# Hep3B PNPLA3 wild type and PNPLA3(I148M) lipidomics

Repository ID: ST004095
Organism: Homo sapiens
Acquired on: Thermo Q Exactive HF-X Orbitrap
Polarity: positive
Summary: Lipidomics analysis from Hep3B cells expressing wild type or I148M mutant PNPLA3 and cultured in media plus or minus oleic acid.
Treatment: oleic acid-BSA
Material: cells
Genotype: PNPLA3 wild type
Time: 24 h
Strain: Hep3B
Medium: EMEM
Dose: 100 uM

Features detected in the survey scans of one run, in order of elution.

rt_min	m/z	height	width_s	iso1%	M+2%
20.98	664.457	1.2e6	12	-	-
20.98	290.268	7.1e5	5	-	-
20.99	1711.568	7.2e6	5	158	82
20.99	716.632	4.2e6	5	63	-
20.99	563.503	3.0e6	8	46	-
20.99	718.644	2.9e6	22	-	-
20.99	666.657	2.7e6	22	-	-
20.99	883.102	2.3e6	5	-	-
20.99	898.637	1.9e6	6	-	-
20.99	707.603	1.3e6	9	-	-
20.99	639.582	1.1e6	8	-	-
20.99	338.341	1.1e6	7	-	-
21.01	885.730	5.5e6	5	46	-
21.01	857.416	2.1e6	4	-	-
21.01	1062.904	1.9e6	6	88	-
21.01	419.315	1.4e6	17	-	-
21.01	216.196	1.2e6	5	-	-
21.01	282.279	1.0e6	7	-	-
21.01	217.104	9.6e5	11	-	-
21.01	916.888	7.4e5	5	-	-
21.03	1011.832	4.0e6	5	84	-
21.03	723.601	3.8e6	9	49	-
21.03	1686.556	2.6e6	4	-	-
21.03	1027.807	1.9e6	5	-	-
21.03	760.582	1.6e6	13	-	-
21.03	438.378	1.0e6	8	-	-
21.04	933.788	6.9e6	5	69	-
21.04	843.740	4.7e6	4	53	-
21.04	949.760	2.1e6	4	-	-
21.04	759.672	1.6e6	15	68	-
21.04	1892.666	1.2e6	4	-	-
21.04	1051.912	1.0e6	5	-	-
21.04	708.604	9.9e5	6	-	-
21.04	629.550	9.6e5	4	-	-
21.04	663.639	9.2e5	7	-	-
21.04	496.420	8.9e5	5	-	-
21.04	537.487	8.9e5	5	-	-
21.06	1036.889	3.7e6	5	68	-
21.07	745.656	5.6e6	19	-	-
21.07	910.790	2.9e6	3	-	-
21.07	1002.797	2.4e6	4	-	-
21.07	729.658	1.9e6	16	-	-
21.07	853.802	1.1e6	4	-	-
21.07	1919.685	9.8e5	4	-	-
21.09	994.878	4.6e6	4	84	-
21.09	1893.673	3.5e6	4	138	-
21.10	1867.660	4.2e6	4	131	-
21.11	971.878	6.6e6	5	79	-
21.11	913.819	5.1e6	4	63	-
21.13	204.847	6.0e6	5	40	-
21.13	205.070	5.6e6	4	-	-
21.13	204.965	5.0e6	4	-	-
21.13	232.707	4.2e6	5	-	-
21.13	232.714	3.6e6	5	-	-
21.13	204.853	3.3e6	4	-	-
21.13	205.076	3.1e6	4	-	-
21.13	232.965	2.4e6	5	-	-
21.13	302.793	2.3e6	12	-	-
21.14	940.227	7.0e6	4	-	-
21.14	923.586	6.4e6	4	-	-
21.14	214.420	5.9e6	9	-	-
21.14	232.958	3.2e6	6	-	-
21.16	202.068	7.0e6	4	-	-
21.16	1869.680	5.7e6	6	111	85
21.16	201.957	5.6e6	4	-	-
21.16	202.180	4.3e6	6	-	-
21.16	1823.611	4.1e6	5	-	-
21.17	887.807	2.7e6	5	-	-
21.19	912.844	7.1e6	5	-	-
21.19	896.923	6.6e6	5	-	-
21.19	913.863	4.7e6	5	-	-
21.19	929.836	4.4e6	5	-	-
21.19	897.914	4.2e6	5	-	-
21.19	226.210	2.7e6	6	-	-
21.19	226.461	2.1e6	6	-	-
21.19	302.788	1.6e6	10	-	-
21.20	1797.592	4.7e6	5	-	-
21.20	925.763	4.1e6	5	-	-
21.20	226.204	3.5e6	6	-	-
21.20	226.455	2.1e6	6	-	-
21.22	871.250	3.9e6	5	-	-
21.22	872.242	2.3e6	5	-	-
21.23	1771.575	4.6e6	4	80	-
21.23	214.417	4.2e6	9	-	-
21.23	219.957	1.7e6	4	-	-
21.25	1744.555	3.4e6	4	128	93
21.25	1007.885	2.7e6	5	-	-
21.25	219.700	2.6e6	5	-	-
21.25	219.706	2.2e6	5	-	-
21.26	899.745	4.9e6	6	82	-
21.26	1527.400	2.6e6	8	-	-
21.26	887.497	2.3e6	5	-	-
21.26	641.604	1.9e6	5	-	-
21.26	1718.546	1.8e6	4	-	-
21.26	1529.408	1.5e6	6	-	-
21.28	908.826	5.0e6	4	59	-
21.28	1501.385	3.7e6	6	123	79
21.28	873.730	3.6e6	4	-	-
21.28	981.865	2.9e6	6	-	-
21.28	1754.618	2.0e6	4	-	-
21.28	942.848	2.0e6	4	-	-
21.28	1779.631	1.4e6	4	-	-
21.28	629.551	1.2e6	4	-	-
21.29	994.877	3.8e6	5	70	-
21.29	936.806	2.7e6	4	-	-
21.29	526.431	1.9e6	147	-	-
21.29	600.468	1.1e6	14	-	-
21.29	282.279	1.1e6	16	-	-
21.29	537.535	9.6e5	15	-	-
21.29	703.654	8.7e5	24	-	-
21.31	1237.154	3.4e6	5	95	38
21.31	1014.852	2.0e6	5	-	-
21.31	313.321	1.9e6	49	-	-
21.31	1912.759	1.7e6	4	69	-
21.31	391.284	1.3e6	10	-	-
21.31	215.179	1.1e6	4	-	-
21.31	723.511	1.0e6	13	-	-
21.31	256.263	9.7e5	13	-	-
21.31	1887.746	7.7e5	4	-	-
21.32	1807.690	4.0e6	4	120	-
21.32	1341.219	3.3e6	6	111	47
21.32	1859.719	2.5e6	4	128	94
21.32	671.574	2.2e6	4	-	-
21.32	257.226	1.9e6	5	-	-
21.32	243.211	1.6e6	6	-	-
21.32	287.273	1.3e6	4	-	-
21.32	1834.705	1.2e6	4	-	-
21.32	954.846	1.1e6	5	-	-
21.32	1020.896	1.1e6	7	-	-
21.32	1269.131	9.8e5	4	-	-
21.32	247.242	8.3e5	5	-	-
21.32	259.242	8.0e5	5	-	-
21.32	977.793	7.7e5	10	-	-
21.32	273.257	7.6e5	6	-	-
21.32	1806.652	6.8e5	5	-	-
21.34	968.864	4.3e6	6	61	-
21.34	1000.889	2.3e6	8	73	-
21.34	614.586	2.2e6	4	-	-
21.34	697.590	2.0e6	4	53	-
21.34	367.336	1.1e6	11	-	-
21.34	1005.858	8.0e5	11	-	-
21.34	732.549	7.7e5	12	-	-
21.34	408.368	7.5e5	12	-	-
21.34	1831.665	6.9e5	9	-	-
21.34	233.226	6.9e5	4	-	-
21.34	1058.911	6.2e5	11	-	-
21.34	527.435	6.2e5	14	-	-
21.35	916.832	4.7e6	6	83	-
21.35	987.833	2.8e6	9	82	-
21.35	645.581	2.3e6	7	51	-
21.35	965.793	2.0e6	5	66	-
21.35	383.367	1.0e6	12	-	-
21.35	888.838	1.0e6	4	-	-
21.35	1038.909	1.0e6	7	-	-
21.35	273.185	9.4e5	7	-	-
21.35	1003.809	8.4e5	6	70	-
21.35	1251.168	8.0e5	4	-	-
21.35	716.551	5.8e5	11	-	-
21.35	645.629	5.3e5	11	-	-
21.37	868.824	5.5e6	5	-	-
21.37	961.818	2.5e6	9	78	-
21.37	617.550	1.3e6	7	57	-
21.37	1884.693	7.6e5	4	-	-
21.37	403.232	7.1e5	14	-	-
21.37	1304.205	6.5e5	8	-	-
21.38	974.873	6.4e6	6	64	24
21.38	890.816	6.4e6	4	64	-
21.38	723.601	6.0e6	16	60	14
21.38	939.777	4.5e6	6	67	27
21.38	591.534	2.8e6	8	39	-
21.38	1367.233	2.1e6	6	98	65
21.38	1846.678	1.4e6	6	52	-
21.38	383.331	1.2e6	5	-	-
21.38	707.605	1.1e6	16	-	-
21.38	911.749	9.6e5	4	-	-
21.38	679.634	9.5e5	14	-	-
21.38	739.576	9.5e5	10	41	-
21.38	928.060	8.7e5	5	-	-
21.38	1858.685	7.0e5	5	-	-
21.38	790.588	5.9e5	11	-	-
21.38	229.708	5.8e5	5	-	-
21.40	862.822	5.9e6	5	61	-
21.40	1819.663	2.2e6	5	113	80
21.40	1619.465	1.8e6	5	104	39
21.40	1393.250	1.8e6	4	120	-
21.40	589.555	1.7e6	5	-	-
21.40	1419.265	1.6e6	4	115	61
21.40	512.415	1.0e6	28	-	-
21.40	565.566	9.6e5	15	-	-
21.40	681.595	7.8e5	9	-	-
21.40	867.779	5.1e5	4	-	-
21.41	619.566	5.9e6	6	37	-
21.41	942.848	2.2e6	5	-	-
21.41	1593.448	1.1e6	5	117	-
21.41	927.040	8.9e5	5	-	-
21.41	394.352	7.3e5	13	-	-
21.41	1567.432	6.3e5	4	148	86
21.41	231.093	5.6e5	12	-	-
21.43	1793.647	1.8e6	5	124	87
21.43	900.678	8.1e5	4	-	-
21.43	885.089	6.9e5	4	-	-
21.43	279.232	5.3e5	10	-	-
21.44	876.801	6.9e6	8	61	-
21.44	948.858	5.3e6	5	64	28
21.44	1060.926	4.0e6	6	76	43
21.44	913.761	3.4e6	5	70	24
21.44	850.783	2.1e6	4	-	-
21.44	874.785	1.8e6	5	-	-
21.44	875.790	1.6e6	4	-	-
21.44	848.770	1.6e6	4	72	-
21.44	563.539	1.3e6	7	48	-
21.44	1767.633	1.3e6	5	109	63
21.44	1040.868	1.2e6	4	-	-
21.44	271.151	1.1e6	11	-	-
21.44	1039.864	1.1e6	8	-	-
21.44	864.797	1.0e6	4	59	-
21.44	717.613	8.3e5	16	-	-
21.44	822.755	7.9e5	6	-	-
21.44	211.133	6.2e5	12	-	-
21.44	615.487	5.6e5	10	-	-
21.46	996.894	4.6e6	8	68	-
21.46	593.550	3.0e6	5	44	-
21.46	836.806	2.8e6	5	64	-
21.46	688.635	7.2e5	11	-	-
21.46	1079.945	6.2e5	5	-	-
21.46	975.832	5.3e5	7	-	-
21.46	438.227	5.0e5	9	-	-
21.47	871.772	3.7e6	4	73	-
21.47	760.583	1.2e6	14	-	-
21.47	887.747	9.3e5	4	-	-
21.47	1028.916	8.2e5	12	-	-
21.47	1355.232	7.1e5	4	-	-
21.47	680.637	6.8e5	10	-	-
21.47	1064.921	6.6e5	6	-	-
21.49	1023.913	8.9e5	5	-	-
21.49	923.848	8.9e5	9	-	-
21.49	786.599	6.9e5	12	-	-
21.49	285.242	6.0e5	12	-	-
21.50	1291.202	5.4e6	3	91	39
21.50	1381.249	4.3e6	5	91	66
21.50	654.618	2.5e6	4	-	-
21.50	980.864	2.0e6	5	94	-
21.50	628.499	6.8e5	14	-	-
21.50	659.513	5.3e5	12	-	-
21.52	989.848	3.8e6	5	63	-
21.52	749.621	3.3e6	5	-	-
21.52	702.650	2.1e6	59	-	-
21.53	239.966	1.5e6	5	-	-
21.55	1000.926	5.1e6	5	58	30
21.55	1925.738	3.9e6	5	104	68
21.55	999.908	3.6e6	5	-	-
21.55	239.715	2.3e6	5	-	-
21.55	1904.691	2.2e6	4	138	-
21.55	239.722	2.0e6	5	-	-
21.55	941.855	1.8e6	5	-	-
21.55	239.973	1.3e6	5	-	-
21.55	211.188	1.2e6	4	-	-
21.55	739.703	7.5e5	26	-	-
21.56	967.610	3.4e6	5	-	-
21.56	302.792	1.3e6	19	-	-
21.56	575.503	8.5e5	8	-	-
21.58	577.519	6.8e6	10	-	-
21.58	1659.494	5.0e6	5	146	101
21.58	665.598	4.1e6	31	60	-
21.58	1879.669	2.4e6	5	-	-
21.58	233.469	1.2e6	5	-	-
21.58	233.462	1.2e6	6	-	-
21.58	639.582	9.3e5	28	-	-
21.59	975.911	2.9e6	6	39	-
21.59	1852.651	2.0e6	4	125	83
21.59	233.211	1.6e6	6	-	-
21.59	233.218	1.3e6	5	-	-
21.59	205.407	8.9e5	5	-	-
21.61	953.793	6.7e6	7	76	24
21.61	770.681	6.4e6	5	62	24
21.61	941.246	3.5e6	5	62	-
21.61	214.420	2.7e6	13	-	-
21.61	925.587	2.4e6	6	-	-
21.61	1060.928	1.9e6	5	102	-
21.61	1044.990	1.2e6	4	-	-
21.61	512.300	8.6e5	26	-	-
21.62	956.863	4.5e6	6	77	-
21.62	967.879	2.1e6	29	69	-
21.62	218.211	1.0e6	10	-	-
21.64	914.887	2.3e6	5	-	-
21.64	898.915	2.1e6	5	-	-
21.64	1827.637	1.9e6	4	72	-
21.64	915.901	1.6e6	6	-	-
21.64	899.906	1.5e6	5	-	-
21.64	600.468	1.0e6	6	-	-
21.64	282.279	9.2e5	9	-	-
21.64	879.820	8.2e5	8	-	-
21.65	1040.920	1.1e6	5	-	-
21.65	226.708	1.0e6	5	-	-
21.65	226.959	8.3e5	4	-	-
21.65	717.613	7.5e5	8	-	-
21.65	637.623	6.7e5	7	-	-
21.67	927.776	6.3e6	6	65	25
21.67	703.625	6.2e6	34	-	-
21.67	876.801	4.7e6	4	63	-
21.67	683.608	4.7e6	30	-	-
21.67	699.603	3.3e6	33	48	-
21.67	949.895	2.6e6	5	-	-
21.67	578.522	2.5e6	9	-	-
21.67	666.658	1.9e6	226	-	-
21.67	1801.622	1.7e6	4	-	-
21.67	850.784	1.6e6	4	-	-
21.67	707.606	1.4e6	7	-	-
21.67	760.673	1.3e6	32	-	-
21.67	663.639	1.2e6	29	-	-
21.67	874.786	1.2e6	7	-	-
21.67	760.582	1.0e6	8	-	-
21.67	234.097	9.0e5	6	-	-
21.67	527.434	8.3e5	4	-	-
21.67	211.133	7.0e5	4	-	-
21.68	1769.645	4.6e6	4	130	103
21.68	658.595	1.6e6	28	-	-
21.68	452.394	7.6e5	8	-	-
21.68	271.151	6.9e5	6	-	-
21.68	571.461	5.8e5	5	-	-
21.70	937.864	3.4e6	4	-	-
21.70	901.762	3.0e6	4	69	-
21.70	1063.943	1.8e6	4	-	-
21.70	551.503	1.6e6	9	-	-
21.70	1022.909	1.4e6	5	-	-
21.70	923.881	1.2e6	4	-	-
21.70	628.499	7.8e5	5	-	-
21.70	352.245	7.0e5	7	-	-
21.70	246.101	6.2e5	6	-	-
21.71	1339.280	4.3e6	4	-	-
21.71	1539.480	3.0e6	4	-	-
21.71	663.608	2.4e6	5	-	-
21.71	381.351	2.0e6	4	-	-
21.71	313.143	1.1e6	28	-	-
21.71	723.511	1.1e6	28	-	-
21.71	273.185	9.5e5	7	-	-
21.71	537.535	9.3e5	8	-	-
21.71	256.263	7.9e5	9	-	-
21.72	1990.971	6.2e6	4	131	87
21.72	758.681	2.8e6	4	-	-
21.72	680.634	2.3e6	6	-	-
21.72	1352.293	1.8e6	8	116	61
21.72	1027.911	1.2e6	15	-	-
21.72	1300.260	1.2e6	4	-	-
21.72	1531.433	8.7e5	4	-	-
21.74	1331.226	2.3e6	6	106	-
21.74	570.457	1.7e6	226	-	-
21.74	658.651	1.2e6	4	-	-
21.75	1309.251	7.3e6	6	95	57
21.75	674.670	3.6e6	6	-	-
21.75	221.226	2.5e6	6	-	-
21.75	255.210	1.7e6	7	-	-
21.75	540.447	1.1e6	222	-	-
21.75	249.257	1.0e6	6	-	-
21.77	247.242	7.4e6	6	20	-
21.77	273.257	7.3e6	6	18	-
21.77	201.164	6.8e6	6	-	-
21.77	219.211	6.3e6	6	21	-
21.77	217.195	5.4e6	6	-	-
21.77	261.257	4.9e6	6	18	-
21.77	313.288	4.4e6	6	35	-
21.77	245.226	3.6e6	6	-	-
21.77	651.607	3.3e6	6	45	-
21.77	214.418	3.1e6	6	-	-
21.77	299.273	3.1e6	5	-	-
21.77	386.378	2.1e6	6	-	-
21.77	235.242	2.1e6	6	-	-
21.77	219.760	2.0e6	5	-	-
21.77	327.304	1.8e6	6	-	-
21.77	271.242	1.5e6	6	-	-
21.77	219.872	1.4e6	5	-	-
21.77	207.211	1.4e6	6	-	-
21.77	219.649	1.3e6	5	-	-
21.77	231.211	1.2e6	6	-	-
21.77	1322.147	1.2e6	5	-	-
21.77	219.096	1.1e6	4	-	-
21.77	496.421	8.6e5	204	-	-
21.77	241.195	8.6e5	6	-	-
21.79	203.179	6.0e6	6	23	-
21.79	233.226	5.5e6	6	20	-
21.79	205.195	2.6e6	6	-	-
21.79	219.089	2.3e6	5	-	-
21.79	285.257	2.2e6	6	-	-
21.79	614.484	1.6e6	225	-	-
21.79	368.280	1.5e6	7	-	-
21.79	737.695	1.4e6	7	54	-
21.79	372.446	1.4e6	6	-	-
21.79	1060.926	1.2e6	6	75	-
21.79	218.872	1.1e6	5	-	-
21.79	329.812	8.1e5	4	-	-
21.80	371.433	4.8e6	4	-	-
21.80	367.286	4.5e6	4	-	-
21.80	218.978	3.2e6	5	-	-
21.80	673.588	2.9e6	6	51	-
21.80	218.866	2.0e6	5	-	-
21.80	218.984	1.6e6	5	-	-
21.82	1324.180	3.6e6	6	127	-
21.82	680.480	1.8e6	20	-	-
21.82	724.659	1.4e6	6	-	-
21.82	420.318	8.5e5	43	-	-
